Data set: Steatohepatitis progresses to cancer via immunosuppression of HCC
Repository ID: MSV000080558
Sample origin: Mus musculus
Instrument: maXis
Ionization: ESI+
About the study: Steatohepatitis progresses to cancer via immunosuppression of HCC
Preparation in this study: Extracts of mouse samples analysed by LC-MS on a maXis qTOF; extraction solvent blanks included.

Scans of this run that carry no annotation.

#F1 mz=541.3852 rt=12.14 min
166.101/8, 219.169/13, 282.280/12, 289.186/9, 300.290/14, 430.337/7, 504.416/8, 523.455/10, 527.431/9, 538.432/13, 538.523/8, 539.312/7, 539.394/13, 541.388/100

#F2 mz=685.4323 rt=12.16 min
184.071/44, 223.060/10, 250.249/31, 307.260/9, 371.099/11, 372.105/14, 429.089/19, 447.115/12, 488.483/10, 506.503/8, 668.544/15, 682.473/13, 683.488/39, 685.434/100

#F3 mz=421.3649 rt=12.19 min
75.046/5, 83.087/9, 120.052/5, 129.070/6, 203.186/7, 205.126/6, 243.205/6, 277.053/7, 284.140/7, 347.165/6, 348.180/8, 373.314/7, 395.249/5, 421.361/100

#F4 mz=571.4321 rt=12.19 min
234.085/6, 235.097/5, 260.233/4, 264.265/5, 285.274/9, 307.254/4, 318.215/4, 334.236/4, 554.525/4, 568.324/4, 568.412/20, 568.506/5, 569.417/84, 571.430/100

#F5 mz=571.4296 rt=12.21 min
140.147/5, 191.105/4, 234.083/6, 270.283/4, 283.288/4, 317.205/9, 542.482/4, 568.409/15, 568.464/5, 568.501/5, 568.557/5, 569.419/63, 569.542/5, 571.431/100

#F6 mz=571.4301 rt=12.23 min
117.061/3, 159.118/5, 235.124/4, 265.245/3, 277.184/3, 301.284/3, 318.217/7, 542.508/4, 553.438/4, 557.444/5, 568.404/16, 568.567/10, 569.417/66, 571.431/100

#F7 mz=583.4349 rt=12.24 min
175.146/4, 237.179/4, 254.925/4, 264.265/7, 301.249/4, 307.256/4, 461.434/4, 474.437/4, 545.492/9, 565.548/5, 580.444/5, 580.501/4, 581.428/14, 583.435/100

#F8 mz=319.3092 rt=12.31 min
110.085/9, 121.079/7, 123.093/12, 135.090/11, 146.104/7, 149.104/8, 151.123/8, 235.208/5, 293.047/5, 304.286/21, 319.306/100

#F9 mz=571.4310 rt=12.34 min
123.041/5, 180.109/6, 219.133/5, 227.158/4, 242.261/5, 262.149/9, 290.186/11, 552.509/4, 557.462/5, 568.411/7, 569.342/5, 569.416/100, 569.480/5, 571.432/71

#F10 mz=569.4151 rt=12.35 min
192.110/3, 208.102/3, 247.134/3, 262.158/3, 264.266/3, 282.289/3, 549.440/3, 549.547/3, 566.445/3, 566.504/3, 566.552/4, 567.402/31, 567.551/3, 569.418/100

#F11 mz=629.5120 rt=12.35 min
81.069/7, 123.111/6, 165.123/7, 272.204/7, 279.235/6, 307.256/8, 313.276/7, 321.256/6, 347.244/6, 610.492/9, 626.430/12, 626.485/38, 627.492/72, 629.511/100

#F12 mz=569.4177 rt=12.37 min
189.122/3, 191.106/3, 203.127/3, 282.281/8, 290.180/5, 300.292/7, 318.220/3, 542.497/4, 549.537/3, 566.420/7, 566.469/4, 566.548/6, 567.400/17, 569.418/100

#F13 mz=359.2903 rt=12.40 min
111.078/2, 137.125/3, 155.106/3, 181.099/3, 198.061/2, 229.030/3, 273.105/3, 315.152/4, 324.279/3, 339.276/2, 339.306/4, 344.216/2, 357.160/4, 359.291/100

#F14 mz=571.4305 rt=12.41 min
191.100/4, 290.181/5, 533.478/5, 568.415/6, 569.419/100, 569.494/5, 571.429/94

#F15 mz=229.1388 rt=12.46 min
105.070/12, 163.969/8, 184.075/8, 229.137/100

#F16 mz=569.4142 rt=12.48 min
109.101/2, 191.105/4, 192.109/2, 219.097/2, 274.153/2, 290.182/5, 291.191/2, 531.436/2, 548.538/2, 566.423/2, 566.557/3, 567.387/5, 567.441/6, 569.417/100

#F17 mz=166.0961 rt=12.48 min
83.059/31, 120.078/11, 124.085/100, 125.072/11, 126.115/11, 127.062/12, 136.064/11, 149.101/6, 150.105/10, 151.160/5, 166.094/83

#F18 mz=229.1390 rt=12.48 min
118.960/10, 119.980/14, 150.063/7, 184.887/8, 189.112/14, 211.126/5, 212.090/13, 229.139/100

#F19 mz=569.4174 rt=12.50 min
106.033/3, 164.920/4, 191.107/6, 219.099/3, 290.186/5, 349.261/3, 550.464/3, 566.453/3, 566.549/6, 567.345/3, 567.402/11, 567.441/9, 567.557/3, 569.418/100

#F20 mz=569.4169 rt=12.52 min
180.073/2, 191.103/2, 219.101/2, 220.101/2, 270.279/2, 290.180/2, 319.218/2, 348.263/3, 542.492/2, 566.422/2, 566.560/3, 567.396/6, 567.592/2, 569.418/100

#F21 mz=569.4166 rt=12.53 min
177.091/2, 191.098/4, 233.108/2, 290.180/4, 300.287/4, 348.258/4, 548.516/3, 566.426/4, 566.545/3, 567.412/6, 567.451/4, 567.503/3, 567.546/4, 569.418/100

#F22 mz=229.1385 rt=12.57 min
107.089/4, 128.026/9, 146.949/6, 148.086/5, 169.069/5, 186.947/6, 186.978/11, 204.990/4, 211.128/8, 229.139/100

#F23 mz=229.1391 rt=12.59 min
124.093/9, 145.951/4, 184.891/10, 211.121/5, 224.863/8, 229.142/100

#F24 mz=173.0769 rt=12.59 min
114.090/9, 126.131/9, 129.065/11, 130.059/16, 173.078/100

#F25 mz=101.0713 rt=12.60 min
98.008/7, 101.072/100

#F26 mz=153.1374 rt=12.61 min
152.070/8, 152.113/5, 153.100/6, 153.138/100

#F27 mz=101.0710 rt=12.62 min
100.074/10, 100.111/5, 100.510/7, 101.072/100

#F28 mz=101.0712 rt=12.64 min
98.007/5, 101.071/100

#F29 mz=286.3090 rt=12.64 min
141.992/4, 160.096/3, 185.112/6, 203.121/4, 210.879/6, 221.828/5, 221.862/5, 228.891/8, 235.894/5, 238.846/5, 261.895/12, 272.110/4, 279.914/4, 286.307/100

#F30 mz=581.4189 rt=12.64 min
95.086/9, 164.920/32, 189.087/29, 273.145/11, 275.157/9, 276.165/12, 330.246/10, 331.256/11, 537.414/11, 578.427/9, 578.491/10, 579.393/9, 579.445/19, 581.417/100

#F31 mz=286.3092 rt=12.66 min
116.972/3, 121.087/4, 192.869/4, 211.880/5, 228.884/4, 233.902/5, 238.884/5, 240.103/5, 240.871/3, 241.099/5, 261.890/8, 279.914/13, 281.903/5, 286.308/100

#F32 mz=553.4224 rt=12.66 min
125.060/2, 142.938/15, 219.129/1, 275.161/3, 280.261/2, 497.284/8, 511.277/6, 512.294/3, 529.300/2, 533.434/1, 537.407/2, 551.403/5, 551.642/1, 553.423/100

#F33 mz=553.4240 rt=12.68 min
142.937/11, 279.233/1, 280.257/2, 281.254/1, 330.251/1, 497.284/3, 510.607/1, 511.286/7, 512.275/2, 550.609/2, 551.364/2, 551.413/5, 551.615/1, 553.423/100

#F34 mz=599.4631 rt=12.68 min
133.103/4, 247.211/3, 263.171/4, 291.156/4, 307.262/3, 321.244/5, 345.240/4, 348.259/5, 389.341/4, 489.398/4, 585.489/9, 596.437/12, 597.451/68, 599.463/100

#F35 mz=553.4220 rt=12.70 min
142.938/14, 177.164/2, 246.169/2, 497.277/4, 498.278/3, 509.284/2, 511.280/12, 512.290/2, 513.304/2, 533.461/2, 550.620/2, 551.402/5, 551.472/3, 553.422/100

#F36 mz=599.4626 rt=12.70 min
189.118/4, 223.129/4, 289.130/4, 302.219/3, 307.265/5, 317.201/3, 346.242/7, 539.446/3, 557.460/3, 585.481/6, 596.433/12, 597.447/79, 599.464/100

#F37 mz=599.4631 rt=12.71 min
125.095/4, 189.122/4, 320.231/6, 585.491/4, 596.389/4, 596.440/7, 596.507/4, 597.447/88, 599.464/100

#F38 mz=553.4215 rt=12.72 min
120.082/3, 142.937/17, 191.177/2, 321.246/2, 471.436/2, 498.276/4, 509.713/2, 511.283/11, 512.289/4, 535.426/3, 541.963/2, 550.606/4, 551.427/4, 553.421/100

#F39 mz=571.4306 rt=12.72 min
252.264/5, 264.268/5, 282.272/4, 305.873/3, 360.289/3, 554.518/12, 555.519/5, 568.519/3, 568.563/4, 569.419/83, 571.431/100

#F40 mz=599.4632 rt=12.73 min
191.104/4, 219.132/3, 263.161/3, 279.228/4, 389.344/5, 503.416/2, 586.484/3, 596.436/8, 596.510/3, 597.450/61, 599.464/100

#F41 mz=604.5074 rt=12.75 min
205.195/8, 279.231/9, 307.261/10, 323.147/9, 389.345/9, 417.369/8, 557.451/10, 585.489/17, 586.497/12, 587.508/12, 588.512/8, 601.483/100, 602.479/34, 604.508/33

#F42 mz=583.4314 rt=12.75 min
145.103/8, 189.086/8, 219.099/12, 270.244/8, 275.160/73, 276.166/56, 312.327/8, 387.287/8, 537.435/10, 580.531/19, 581.368/36, 581.423/70, 581.534/8, 583.434/100

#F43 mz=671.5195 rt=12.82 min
167.104/3, 219.978/2, 253.960/3, 263.176/3, 347.254/5, 547.294/3, 650.501/3, 668.357/3, 668.501/11, 668.552/3, 669.501/58, 669.973/3, 671.522/100

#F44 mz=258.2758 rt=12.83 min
90.977/10, 213.109/10, 218.113/9, 228.081/10, 235.895/9, 253.903/10, 258.278/100

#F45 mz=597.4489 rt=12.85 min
149.129/3, 165.086/3, 191.105/5, 253.059/2, 290.190/7, 318.211/3, 347.253/3, 543.351/3, 583.474/3, 594.517/5, 595.388/3, 595.435/13, 595.581/2, 597.448/100

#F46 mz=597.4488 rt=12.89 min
136.121/4, 142.937/4, 197.012/4, 207.934/3, 219.121/4, 262.160/3, 290.186/6, 296.342/3, 542.333/4, 594.510/12, 595.405/5, 595.440/9, 595.515/7, 597.448/100

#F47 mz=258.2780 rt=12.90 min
107.065/24, 136.086/13, 196.151/19, 201.078/10, 215.883/13, 218.158/9, 233.885/5, 233.905/11, 236.886/8, 239.134/8, 240.176/9, 241.180/15, 251.902/8, 258.276/100

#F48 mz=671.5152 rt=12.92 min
194.117/5, 195.062/4, 215.126/3, 346.243/4, 347.257/8, 364.261/4, 365.266/4, 580.481/4, 654.430/5, 668.504/6, 669.381/7, 669.424/5, 669.503/38, 671.517/100

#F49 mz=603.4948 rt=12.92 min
95.089/14, 153.091/10, 161.129/11, 279.238/12, 287.204/14, 307.259/14, 585.490/19, 586.481/14, 587.516/17, 588.515/14, 589.520/14, 600.466/29, 601.476/100, 603.503/58

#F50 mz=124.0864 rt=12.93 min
107.060/2, 124.086/100

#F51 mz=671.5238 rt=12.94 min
241.045/3, 251.121/4, 263.164/3, 316.200/4, 511.272/4, 555.465/3, 601.404/4, 668.299/3, 668.428/5, 668.486/6, 668.534/7, 669.513/40, 669.972/7, 671.520/100

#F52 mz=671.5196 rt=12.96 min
121.098/3, 166.093/3, 228.983/4, 263.155/7, 347.261/3, 361.197/3, 369.214/3, 416.411/4, 426.082/3, 522.316/4, 651.517/3, 668.490/5, 669.506/40, 671.522/100

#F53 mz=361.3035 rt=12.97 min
106.066/5, 187.000/6, 209.111/4, 229.060/4, 309.132/6, 341.228/6, 359.213/5, 359.257/3, 361.307/100

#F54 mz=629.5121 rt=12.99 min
149.131/4, 626.477/16, 627.395/4, 627.442/9, 627.494/100, 629.510/51

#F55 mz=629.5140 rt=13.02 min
626.483/15, 627.494/100, 629.510/71

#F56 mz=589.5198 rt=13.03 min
95.086/7, 142.939/5, 195.135/5, 307.256/4, 569.483/6, 571.499/6, 572.498/5, 573.513/4, 586.440/4, 586.485/16, 587.421/9, 587.495/32, 587.548/5, 589.522/100

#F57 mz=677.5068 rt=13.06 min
101.071/3, 277.094/2, 277.183/2, 291.235/2, 348.249/3, 395.303/3, 435.281/11, 560.476/2, 590.473/8, 591.473/2, 674.538/14, 675.422/2, 675.540/9, 677.505/100

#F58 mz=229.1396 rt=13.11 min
82.065/8, 93.057/8, 117.976/5, 118.969/7, 142.991/4, 149.073/5, 150.065/3, 160.087/5, 189.124/7, 229.140/100

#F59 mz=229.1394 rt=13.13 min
85.104/4, 119.971/5, 163.967/9, 186.116/4, 211.024/3, 211.132/9, 229.141/100

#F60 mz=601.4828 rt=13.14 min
81.070/6, 99.081/5, 173.133/6, 177.181/4, 181.128/4, 187.146/5, 321.132/5, 400.330/5, 473.373/5, 598.388/4, 598.452/29, 599.394/6, 599.465/100, 601.480/76

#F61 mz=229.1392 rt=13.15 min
144.076/12, 148.084/9, 161.106/14, 184.880/9, 187.978/13, 189.109/12, 189.141/6, 229.138/100

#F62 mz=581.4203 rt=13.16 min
93.071/19, 161.130/23, 164.920/42, 201.088/87, 275.158/100, 276.163/30, 306.244/19, 346.242/26, 372.233/48, 525.364/21, 578.472/19, 578.508/26, 579.266/22, 579.425/37

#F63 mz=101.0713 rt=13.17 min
88.517/3, 101.071/100

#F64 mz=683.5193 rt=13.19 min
95.087/6, 101.072/5, 187.145/5, 309.277/8, 330.250/10, 376.260/9, 377.265/9, 444.411/5, 679.512/5, 680.476/8, 680.555/9, 681.527/30, 681.893/5, 683.524/100

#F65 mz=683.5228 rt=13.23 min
135.080/4, 159.113/4, 201.123/4, 308.262/4, 312.190/5, 376.256/19, 536.131/5, 568.859/4, 571.499/4, 617.558/4, 680.468/5, 680.518/5, 681.508/16, 683.522/100

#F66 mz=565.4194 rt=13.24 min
135.119/6, 173.092/13, 252.264/7, 258.158/24, 259.162/7, 264.268/25, 265.272/6, 282.279/11, 330.251/17, 544.509/31, 545.505/20, 562.483/13, 563.426/6, 565.425/100

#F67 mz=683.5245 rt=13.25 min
101.073/4, 119.085/3, 151.075/4, 184.071/3, 308.266/4, 326.268/4, 376.246/3, 377.258/3, 491.058/3, 545.419/4, 589.515/4, 680.476/16, 681.517/18, 683.520/100

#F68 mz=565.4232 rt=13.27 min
173.091/14, 191.102/4, 258.158/16, 259.160/4, 264.268/6, 265.271/2, 282.276/2, 330.251/14, 331.255/3, 405.375/4, 527.482/2, 544.502/9, 545.509/4, 565.423/100

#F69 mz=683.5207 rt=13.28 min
101.071/2, 154.037/2, 159.116/2, 191.102/2, 233.147/2, 376.266/6, 559.359/2, 664.502/2, 680.507/9, 680.563/4, 681.423/2, 681.491/5, 681.524/8, 683.520/100

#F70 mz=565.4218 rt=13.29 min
173.093/25, 191.102/5, 243.135/3, 258.157/29, 259.160/7, 264.264/5, 265.257/2, 282.281/5, 330.250/25, 331.253/9, 544.509/4, 545.503/3, 562.474/3, 565.423/100

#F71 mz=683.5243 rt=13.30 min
77.040/2, 156.039/2, 159.120/2, 165.129/2, 219.216/2, 361.213/2, 455.276/2, 647.425/2, 652.384/2, 679.519/2, 680.484/6, 681.442/2, 681.523/6, 683.521/100

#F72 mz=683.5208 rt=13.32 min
144.069/3, 181.155/3, 209.158/3, 265.145/3, 307.257/5, 376.259/4, 377.260/3, 385.233/3, 595.473/2, 640.192/3, 680.434/4, 680.496/9, 681.508/14, 683.520/100

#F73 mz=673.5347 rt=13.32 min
123.114/3, 132.100/6, 285.242/4, 317.169/4, 415.344/3, 435.280/3, 550.346/3, 654.432/3, 669.512/4, 670.422/3, 670.508/22, 671.408/5, 671.522/45, 673.538/100

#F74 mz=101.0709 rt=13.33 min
98.009/10, 101.071/100

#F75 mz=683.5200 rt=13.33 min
101.069/3, 106.066/2, 161.132/2, 261.220/3, 307.258/3, 308.325/2, 330.260/2, 376.266/4, 377.278/2, 639.018/2, 680.482/5, 681.500/11, 681.575/2, 683.522/100

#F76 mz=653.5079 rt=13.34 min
138.066/2, 245.225/2, 276.168/2, 308.258/2, 346.245/5, 348.254/3, 358.243/2, 413.308/2, 637.509/2, 639.533/2, 650.481/3, 650.517/5, 651.492/21, 653.513/100

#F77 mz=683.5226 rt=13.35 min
167.085/2, 184.046/2, 257.114/2, 297.014/2, 310.852/2, 312.253/2, 376.260/6, 443.367/2, 604.757/2, 640.562/2, 665.332/2, 680.484/7, 681.511/11, 683.523/100

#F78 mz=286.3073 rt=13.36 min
130.120/17, 133.963/9, 161.118/11, 238.889/14, 251.905/8, 261.887/26, 262.888/5, 279.910/9, 284.289/12, 286.305/100

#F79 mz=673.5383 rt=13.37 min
604.518/3, 670.504/22, 670.549/5, 671.517/61, 673.539/100

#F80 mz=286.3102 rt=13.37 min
251.902/12, 257.885/8, 272.136/5, 279.906/29, 281.891/16, 286.309/100

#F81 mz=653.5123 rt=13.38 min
95.085/3, 247.166/4, 259.207/2, 264.848/2, 307.254/2, 344.225/6, 346.245/9, 347.253/2, 534.657/2, 587.445/3, 651.355/2, 651.497/31, 651.565/3, 653.508/100

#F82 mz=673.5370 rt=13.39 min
229.120/3, 669.511/2, 670.427/5, 670.510/12, 671.521/57, 673.540/100

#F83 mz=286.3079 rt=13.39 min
85.101/8, 115.964/11, 116.974/10, 222.860/9, 230.888/7, 233.895/11, 236.755/8, 251.912/12, 261.863/8, 261.890/22, 263.879/7, 269.121/7, 279.903/29, 286.308/100

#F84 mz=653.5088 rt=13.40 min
328.236/2, 330.254/3, 344.229/3, 346.245/9, 650.438/2, 650.486/2, 651.411/4, 651.492/46, 653.510/100

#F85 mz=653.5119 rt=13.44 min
346.247/9, 651.498/60, 653.510/100

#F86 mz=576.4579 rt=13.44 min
135.076/2, 137.133/3, 164.920/4, 186.108/2, 303.200/2, 334.245/2, 558.532/3, 573.308/1, 573.379/4, 573.446/14, 573.540/2, 574.368/2, 574.447/8, 576.459/100

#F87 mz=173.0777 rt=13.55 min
130.064/19, 131.068/10, 173.079/100

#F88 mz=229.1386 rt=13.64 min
148.087/9, 163.961/6, 164.973/9, 211.125/7, 229.138/100

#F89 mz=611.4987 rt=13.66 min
83.085/5, 264.172/4, 309.277/4, 330.250/9, 370.225/12, 511.412/3, 569.444/3, 573.517/5, 575.535/4, 608.425/6, 608.504/7, 609.427/10, 609.482/43, 611.499/100

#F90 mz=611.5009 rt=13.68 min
149.103/3, 164.923/3, 218.083/3, 326.257/3, 330.254/8, 334.328/4, 370.231/9, 370.353/3, 595.511/3, 608.422/25, 609.337/4, 609.484/39, 609.938/4, 611.499/100

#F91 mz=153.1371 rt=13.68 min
110.070/8, 111.055/11, 135.055/12, 137.097/9, 153.136/100
